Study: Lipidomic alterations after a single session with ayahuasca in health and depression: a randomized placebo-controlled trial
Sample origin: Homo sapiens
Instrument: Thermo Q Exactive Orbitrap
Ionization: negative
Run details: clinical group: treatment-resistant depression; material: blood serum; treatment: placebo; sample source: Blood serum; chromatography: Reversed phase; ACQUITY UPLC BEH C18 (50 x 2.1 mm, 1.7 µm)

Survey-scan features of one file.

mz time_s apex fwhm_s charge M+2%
201.077 541 1.6e5 24 - -
196.994 541 1.3e5 6 - -
216.993 542 3.8e5 19 - -
228.045 542 2.4e5 6 - -
327.180 542 2.2e5 75 - -
387.274 542 1.6e5 9 - -
276.943 542 1.4e5 12 - -
567.224 542 1.3e5 5 - -
377.004 542 1.3e5 17 - -
122.033 542 1.2e5 13 - -
465.583 542 3.6e5 23 - -
597.219 542 2.1e5 12 - -
116.579 542 1.7e5 63 - -
434.861 542 1.6e5 12 - -
139.007 542 1.5e5 6 - -
224.023 542 1.3e5 14 - -
354.014 542 1.0e5 5 - -
216.994 543 3.9e5 4 - -
465.244 543 2.4e5 4 - -
826.597 543 2.3e5 13 - -
525.309 543 2.2e5 35 - -
415.233 543 2.0e5 17 - -
239.129 543 2.0e5 50 - -
717.463 543 1.9e5 6 - -
466.265 543 1.9e5 19 - -
449.099 543 1.6e5 22 - -
241.181 543 1.4e5 13 - -
532.287 543 1.4e5 12 - -
604.252 544 3.2e5 36 - -
202.029 544 3.2e5 9 - -
547.296 544 2.8e5 22 1 -
509.316 544 1.8e5 17 - -
345.155 544 1.6e5 59 - -
495.318 544 1.5e5 13 - -
913.556 544 1.4e5 7 - -
336.952 544 1.1e5 4 - -
186.113 544 1.0e5 6 - -
508.481 544 2.0e5 20 - -
127.040 544 1.8e5 6 - -
415.198 544 1.4e5 7 - -
403.196 544 9.5e4 5 - -
472.289 544 9.5e4 6 - -
495.337 545 3.9e5 48 - -
693.247 545 3.2e5 51 - -
228.205 545 2.1e5 33 - -
698.329 545 2.1e5 59 - -
141.062 545 1.5e5 10 - -
551.343 545 1.3e5 9 - -
375.203 545 1.3e5 14 - -
217.014 546 3.4e5 7 - -
172.142 546 2.5e5 12 - -
300.081 546 1.9e5 18 - -
345.228 546 1.3e5 13 - -
173.118 547 1.6e5 4 - -
259.155 547 1.4e5 9 - -
314.916 547 1.0e5 8 - -
441.017 548 2.5e5 15 - -
271.228 548 2.1e5 22 - -
203.030 548 1.9e5 6 - -
255.949 548 1.9e5 40 - -
248.080 548 1.3e5 6 - -
343.176 548 1.3e5 17 - -
113.061 548 1.3e5 23 - -
306.027 548 8.8e4 6 - -
391.306 549 1.8e5 17 - -
357.192 549 1.7e5 52 - -
548.258 549 1.4e5 4 - -
137.025 549 1.3e5 9 - -
255.124 549 1.1e5 10 - -
637.305 550 1.8e5 12 - -
173.082 550 1.6e5 17 - -
681.302 550 1.4e5 3 - -
217.086 550 1.3e5 9 - -
677.292 550 1.1e5 20 - -
403.233 550 9.6e4 10 - -
448.997 550 1.5e5 7 - -
522.239 550 1.4e5 11 - -
588.307 550 1.4e5 28 - -
171.020 550 1.3e5 4 - -
446.261 550 1.3e5 13 - -
311.902 550 1.2e5 5 - -
301.078 550 1.2e5 21 - -
229.144 550 1.1e5 6 - -
141.023 551 2.9e5 23 - -
216.918 551 2.0e5 38 - -
776.616 551 1.8e5 14 - -
183.033 551 1.7e5 16 - -
369.301 551 1.3e5 11 - -
418.913 551 1.2e5 7 - -
196.994 551 1.2e5 5 - -
429.213 551 1.2e5 12 - -
249.150 551 1.1e5 9 - -
694.303 551 1.0e5 8 - -
216.994 552 3.5e5 7 - -
227.165 552 1.7e5 7 - -
621.208 552 1.7e5 8 - -
391.316 552 1.6e5 6 - -
276.931 552 1.3e5 12 - -
545.015 552 1.1e5 12 - -
465.254 552 2.2e5 13 - -
